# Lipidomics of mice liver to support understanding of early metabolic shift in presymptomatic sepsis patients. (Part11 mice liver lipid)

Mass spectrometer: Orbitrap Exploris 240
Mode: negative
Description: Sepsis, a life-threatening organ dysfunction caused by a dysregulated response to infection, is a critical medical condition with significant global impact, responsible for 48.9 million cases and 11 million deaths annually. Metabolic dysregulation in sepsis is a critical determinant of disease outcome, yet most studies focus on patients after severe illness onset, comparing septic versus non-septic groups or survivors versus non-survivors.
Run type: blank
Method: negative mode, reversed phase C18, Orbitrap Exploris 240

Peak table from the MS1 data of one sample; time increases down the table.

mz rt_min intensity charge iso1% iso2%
306.909 7.19 2.6e4 - - -
630.804 7.23 3.2e4 - - -
612.827 7.23 2.4e4 - - -
212.946 7.24 3.5e4 - - -
634.760 7.24 2.9e4 - - -
222.842 7.24 2.8e4 - - -
712.774 7.25 4.6e4 - - -
260.983 7.26 2.7e4 - - -
687.774 7.27 3.0e4 - - -
284.950 7.27 2.8e4 - - -
590.834 7.29 5.0e4 - - -
622.791 7.29 2.9e4 - - -
535.289 7.29 2.9e4 - - -
588.820 7.30 3.2e4 - - -
324.942 7.30 2.5e4 - - -
371.901 7.31 3.1e4 - - -
728.812 7.31 3.1e4 - - -
452.845 7.31 3.1e4 - - -
297.004 7.31 2.9e4 - - -
440.909 7.31 2.6e4 - - -
706.759 7.33 2.6e4 - - -
593.122 7.33 2.5e4 - - -
411.882 7.34 2.9e4 - - -
391.887 7.36 3.3e4 - - -
758.765 7.36 3.2e4 - - -
346.882 7.36 2.7e4 - - -
842.794 7.36 2.6e4 - - -
367.906 7.37 3.2e4 - - -
309.860 7.38 2.6e4 - - -
252.927 7.39 4.3e4 - - -
336.931 7.39 2.8e4 - - -
418.071 7.39 2.5e4 - - -
280.825 7.40 3.2e4 - - -
790.783 7.40 3.2e4 - - -
424.843 7.40 2.6e4 - - -
543.224 7.42 2.7e4 - - -
384.935 7.42 2.4e4 - - -
322.845 7.43 2.5e4 - - -
616.224 7.44 4.2e4 - - -
238.871 7.44 4.0e4 - - -
625.802 7.44 3.2e4 - - -
606.195 7.44 2.8e4 - - -
729.176 7.45 3.4e4 - - -
526.849 7.45 2.9e4 - - -
504.804 7.47 2.7e4 - - -
587.836 7.47 2.6e4 - - -
230.766 7.48 3.4e4 - - -
530.867 7.49 4.0e4 - - -
706.759 7.51 3.1e4 - - -
227.493 7.51 2.7e4 - - -
401.882 7.51 2.7e4 - - -
462.819 7.53 2.6e4 - - -
444.106 7.54 2.5e4 - - -
220.845 7.55 3.1e4 - - -
324.882 7.55 2.9e4 - - -
619.786 7.55 2.7e4 - - -
217.850 7.56 3.5e4 - - -
299.919 7.56 2.9e4 - - -
416.074 7.56 2.7e4 - - -
758.764 7.58 3.4e4 - - -
780.760 7.58 3.3e4 - - -
702.807 7.58 2.8e4 - - -
548.852 7.58 2.5e4 - - -
684.827 7.59 3.1e4 - - -
500.844 7.59 2.8e4 - - -
826.749 7.59 2.6e4 - - -
278.828 7.60 4.6e4 - - -
572.850 7.60 3.7e4 - - -
318.851 7.60 2.7e4 - - -
246.852 7.61 2.6e4 - - -
535.289 7.63 3.0e4 - - -
436.816 7.63 2.9e4 - - -
333.895 7.63 2.7e4 - - -
222.028 7.64 3.0e4 - - -
598.854 7.64 2.6e4 - - -
729.177 7.65 2.6e4 - - -
608.812 7.65 2.5e4 - - -
418.071 7.66 3.1e4 - - -
317.892 7.66 2.8e4 - - -
275.824 7.66 2.7e4 - - -
774.746 7.69 3.3e4 - - -
625.802 7.69 2.9e4 - - -
306.858 7.70 3.5e4 - - -
433.871 7.70 3.3e4 - - -
313.968 7.70 3.2e4 - - -
420.841 7.70 2.5e4 - - -
706.759 7.72 3.1e4 - - -
227.496 7.72 2.6e4 - - -
253.960 7.74 2.8e4 - - -
593.122 7.74 2.8e4 - - -
381.858 7.74 2.6e4 - - -
344.884 7.75 3.2e4 - - -
690.778 7.75 3.1e4 - - -
312.857 7.75 3.0e4 - - -
225.002 7.75 2.8e4 - - -
630.804 7.76 3.6e4 - - -
252.927 7.78 4.1e4 - - -
568.832 7.79 2.7e4 - - -
692.779 7.79 2.5e4 - - -
462.879 7.80 3.8e4 - - -
790.783 7.80 3.0e4 - - -
780.759 7.81 3.1e4 - - -
758.764 7.81 3.0e4 - - -
427.858 7.81 2.8e4 - - -
593.853 7.82 3.0e4 - - -
493.112 7.82 2.6e4 - - -
391.887 7.83 3.4e4 - - -
401.882 7.83 2.6e4 - - -
500.845 7.85 4.4e4 - - -
616.839 7.85 4.2e4 - - -
227.796 7.85 3.4e4 - - -
243.947 7.85 2.9e4 - - -
764.781 7.86 4.5e4 - - -
388.874 7.86 3.2e4 - - -
590.835 7.86 2.8e4 - - -
442.833 7.86 2.4e4 - - -
560.885 7.87 3.8e4 - - -
306.909 7.87 2.5e4 - - -
716.777 7.88 3.7e4 - - -
786.769 7.88 2.5e4 - - -
260.983 7.89 2.9e4 - - -
572.850 7.90 3.6e4 - - -
436.816 7.90 3.2e4 - - -
842.795 7.90 2.6e4 - - -
640.837 7.90 2.5e4 - - -
351.941 7.90 2.5e4 - - -
322.905 7.90 2.4e4 - - -
384.935 7.91 2.8e4 - - -
424.843 7.91 2.7e4 - - -
227.493 7.91 2.5e4 - - -
706.759 7.92 3.2e4 - - -
598.794 7.92 2.7e4 - - -
208.936 7.92 2.4e4 - - -
836.778 7.93 3.2e4 - - -
450.846 7.93 2.6e4 - - -
774.745 7.93 2.6e4 - - -
650.801 7.95 4.5e4 - - -
336.931 7.96 2.8e4 - - -
656.808 7.97 3.5e4 - - -
752.814 7.99 3.2e4 - - -
504.804 7.99 2.7e4 - - -
473.852 7.99 2.5e4 - - -
1032.092 8.01 4.1e4 - - -
318.852 8.02 2.5e4 - - -
702.809 8.03 3.4e4 - - -
225.798 8.05 5.3e4 - - -
313.968 8.05 5.2e4 - - -
205.988 8.05 5.1e4 - - -
241.946 8.05 4.1e4 - - -
227.796 8.05 3.9e4 - - -
566.775 8.05 2.5e4 - - -
568.831 8.05 2.5e4 - - -
371.900 8.05 2.5e4 - - -
952.235 8.05 2.4e4 - - -
227.492 8.06 2.9e4 - - -
1030.093 8.06 2.6e4 - - -
310.859 8.06 2.5e4 - - -
326.904 8.07 2.9e4 - - -
452.863 8.08 3.9e4 - - -
676.800 8.08 3.8e4 - - -
525.866 8.08 3.4e4 - - -
388.875 8.08 3.4e4 - - -
953.233 8.08 2.8e4 - - -
433.871 8.08 2.7e4 - - -
582.816 8.09 4.6e4 - - -
780.761 8.09 4.3e4 - - -
257.955 8.09 3.5e4 - - -
650.795 8.10 4.4e4 - - -
503.140 8.10 3.8e4 - - -
348.984 8.10 3.5e4 - - -
418.072 8.11 3.6e4 - - -
444.106 8.11 3.1e4 - - -
881.565 8.11 3.1e4 - - -
496.103 8.11 3.0e4 - - -
706.759 8.11 2.9e4 - - -
374.846 8.11 2.9e4 - - -
222.811 8.11 2.8e4 - - -
210.943 8.11 2.7e4 - - -
934.582 8.12 4.5e4 - - -
367.906 8.12 4.3e4 - - -
328.881 8.12 3.4e4 - - -
836.777 8.12 3.4e4 - - -
248.849 8.12 3.2e4 - - -
440.909 8.12 3.1e4 - - -
260.932 8.12 2.9e4 - - -
391.031 8.13 3.1e4 - - -
789.575 8.13 3.0e4 - - -
222.985 8.14 4.8e4 - - -
849.566 8.14 4.8e4 1 55 -
855.563 8.14 4.0e4 - - -
917.542 8.14 4.0e4 - - -
225.002 8.14 3.6e4 - - -
535.289 8.14 3.0e4 - - -
616.224 8.15 4.0e4 - - -
211.949 8.15 3.9e4 - - -
1001.567 8.15 3.9e4 - - -
324.942 8.15 3.1e4 - - -
985.522 8.15 2.8e4 - - -
543.224 8.15 2.6e4 - - -
427.858 8.15 2.5e4 - - -
1125.507 8.17 4.0e4 - - -
814.593 8.17 3.3e4 - - -
344.885 8.17 3.1e4 - - -
495.244 8.17 2.9e4 - - -
441.892 8.18 3.8e4 - - -
274.960 8.19 4.3e4 - - -
557.815 8.19 3.3e4 - - -
544.840 8.19 3.2e4 - - -
882.576 8.19 2.9e4 - - -
378.275 8.19 2.5e4 - - -
618.784 8.20 3.3e4 - - -
227.796 8.20 2.9e4 - - -
271.921 8.21 3.5e4 - - -
301.863 8.21 2.6e4 - - -
310.905 8.21 2.6e4 - - -
790.782 8.22 4.4e4 - - -
505.138 8.22 3.0e4 - - -
284.950 8.22 2.8e4 - - -
618.221 8.23 2.7e4 - - -
310.859 8.23 2.7e4 - - -
293.179 8.25 2.8e4 - - -
436.816 8.26 2.7e4 - - -
482.869 8.26 2.6e4 - - -
200.859 8.28 4.3e4 - - -
231.871 8.28 3.1e4 - - -
526.848 8.28 2.8e4 - - -
764.781 8.28 2.8e4 - - -
273.827 8.28 2.6e4 - - -
640.837 8.28 2.4e4 - - -
242.852 8.29 3.7e4 - - -
222.028 8.29 3.3e4 - - -
780.761 8.29 2.9e4 - - -
848.749 8.30 3.2e4 - - -
718.786 8.30 2.9e4 - - -
684.826 8.30 2.5e4 - - -
391.887 8.31 3.2e4 - - -
619.786 8.31 3.2e4 - - -
541.839 8.31 2.7e4 - - -
476.851 8.31 2.6e4 - - -
312.857 8.31 2.5e4 - - -
336.931 8.32 3.6e4 - - -
568.831 8.32 3.1e4 - - -
220.845 8.33 3.3e4 - - -
564.829 8.34 3.8e4 - - -
205.988 8.35 3.6e4 - - -
590.834 8.36 3.0e4 - - -
520.832 8.40 4.1e4 - - -
690.843 8.40 3.5e4 - - -
253.960 8.40 2.9e4 - - -
690.778 8.42 2.9e4 - - -
230.766 8.42 2.7e4 - - -
593.122 8.45 2.6e4 - - -
774.746 8.46 3.3e4 - - -
728.812 8.46 3.0e4 - - -
358.860 8.46 2.9e4 - - -
658.822 8.46 2.7e4 - - -
243.947 8.46 2.6e4 - - -
424.843 8.46 2.5e4 - - -
582.818 8.47 4.2e4 - - -
384.935 8.47 2.4e4 - - -
299.919 8.49 3.8e4 - - -
429.877 8.49 3.7e4 - - -
433.871 8.49 3.5e4 - - -
515.115 8.49 2.5e4 - - -
252.927 8.51 4.7e4 - - -
227.796 8.51 4.6e4 - - -
205.988 8.51 3.2e4 - - -
283.856 8.51 3.1e4 - - -
300.004 8.51 3.1e4 - - -
572.791 8.51 2.4e4 - - -
401.881 8.51 2.4e4 - - -
690.777 8.53 3.2e4 - - -
440.909 8.54 2.7e4 - - -
684.827 8.55 2.7e4 - - -
842.795 8.56 3.6e4 - - -
656.809 8.56 3.5e4 - - -
414.882 8.56 2.4e4 - - -
716.776 8.57 3.1e4 - - -
200.859 8.58 3.0e4 - - -
616.224 8.58 3.0e4 - - -
371.901 8.58 2.7e4 - - -
535.289 8.58 2.6e4 - - -
275.824 8.58 2.4e4 - - -
361.889 8.60 4.2e4 - - -
324.882 8.60 3.9e4 - - -
208.936 8.60 3.0e4 - - -
324.942 8.60 2.9e4 - - -
306.909 8.60 2.5e4 - - -
339.916 8.61 4.3e4 - - -
222.811 8.61 2.7e4 - - -
326.904 8.61 2.7e4 - - -
358.860 8.61 2.5e4 - - -
525.866 8.62 3.9e4 - - -
346.881 8.62 2.5e4 - - -
634.760 8.62 2.5e4 - - -
336.930 8.63 2.7e4 - - -
784.765 8.65 2.9e4 - - -
544.840 8.66 3.7e4 - - -
676.799 8.66 2.6e4 - - -
587.836 8.69 2.5e4 - - -
836.779 8.70 4.0e4 - - -
362.934 8.70 3.9e4 - - -
348.984 8.70 2.8e4 - - -
842.731 8.70 2.6e4 - - -
311.875 8.70 2.5e4 - - -
698.792 8.70 2.5e4 - - -
718.789 8.71 3.0e4 - - -
340.203 8.71 2.5e4 - - -
227.894 8.72 3.5e4 - - -
358.860 8.72 2.6e4 - - -
774.746 8.74 3.0e4 - - -
625.802 8.75 2.5e4 - - -
690.844 8.78 3.3e4 - - -
260.983 8.78 3.2e4 - - -
568.832 8.78 2.4e4 - - -
630.804 8.79 3.2e4 - - -
424.844 8.80 2.6e4 - - -
374.846 8.80 2.5e4 - - -
830.761 8.81 2.6e4 - - -
320.849 8.81 2.5e4 - - -
260.932 8.82 2.6e4 - - -
496.103 8.82 2.5e4 - - -
509.881 8.82 2.5e4 - - -
341.913 8.83 4.6e4 - - -
566.773 8.84 2.6e4 - - -
650.799 8.85 3.9e4 - - -
401.882 8.85 3.4e4 - - -
728.811 8.85 2.8e4 - - -
718.785 8.86 3.8e4 - - -
293.179 8.87 2.5e4 - - -
690.778 8.89 3.1e4 - - -
634.761 8.89 3.0e4 - - -
322.845 8.89 2.6e4 - - -
526.848 8.89 2.5e4 - - -
280.905 8.90 4.7e4 - - -
300.013 8.90 2.6e4 - - -
716.778 8.92 2.4e4 - - -
306.909 8.94 2.8e4 - - -
640.776 8.94 2.6e4 - - -
702.747 8.94 2.5e4 - - -
619.786 8.95 3.4e4 - - -
832.766 8.95 2.6e4 - - -
692.778 8.96 3.0e4 - - -
381.859 8.96 2.7e4 - - -
519.850 8.96 2.6e4 - - -
280.825 8.98 3.3e4 - - -
452.863 8.99 3.5e4 - - -
436.816 8.99 3.1e4 - - -
463.896 8.99 2.5e4 - - -
367.906 9.00 5.1e4 - - -
227.796 9.00 4.4e4 - - -
275.824 9.00 3.8e4 - - -
299.919 9.00 3.6e4 - - -
500.785 9.00 3.6e4 - - -
227.894 9.00 3.4e4 - - -
222.811 9.00 3.0e4 - - -
758.765 9.01 3.7e4 - - -
790.783 9.01 2.8e4 - - -
220.845 9.02 3.7e4 - - -
318.852 9.03 2.7e4 - - -
217.850 9.04 3.1e4 - - -
656.808 9.04 2.8e4 - - -
639.839 9.04 2.8e4 - - -
444.105 9.05 3.1e4 - - -
826.752 9.05 2.8e4 - - -
493.111 9.05 2.7e4 - - -
246.965 9.06 4.1e4 - - -
241.946 9.06 3.5e4 - - -
495.243 9.06 3.5e4 - - -
273.827 9.06 3.5e4 - - -
706.760 9.06 3.0e4 - - -
503.140 9.06 3.0e4 - - -
391.031 9.06 2.6e4 - - -
438.893 9.08 2.6e4 - - -
239.903 9.09 5.1e4 - - -
418.072 9.09 3.8e4 - - -
616.224 9.09 3.4e4 - - -
440.828 9.09 3.0e4 - - -
225.002 9.09 2.9e4 - - -
330.877 9.09 2.7e4 - - -
566.284 9.09 2.6e4 - - -
712.775 9.10 5.2e4 - - -
432.857 9.10 3.9e4 - - -
616.840 9.11 4.0e4 - - -
764.782 9.11 3.9e4 - - -
433.871 9.11 3.3e4 - - -
291.200 9.11 3.3e4 - - -
618.783 9.11 3.2e4 - - -
842.733 9.11 3.2e4 - - -
204.940 9.11 2.9e4 - - -
301.863 9.11 2.5e4 - - -
362.934 9.12 4.8e4 - - -
384.161 9.12 4.1e4 - - -
366.911 9.12 3.6e4 - - -
728.812 9.12 3.4e4 - - -
784.765 9.12 3.2e4 - - -
248.849 9.12 2.9e4 - - -
344.884 9.12 2.9e4 - - -
260.932 9.12 2.8e4 - - -
412.191 9.12 2.7e4 - - -
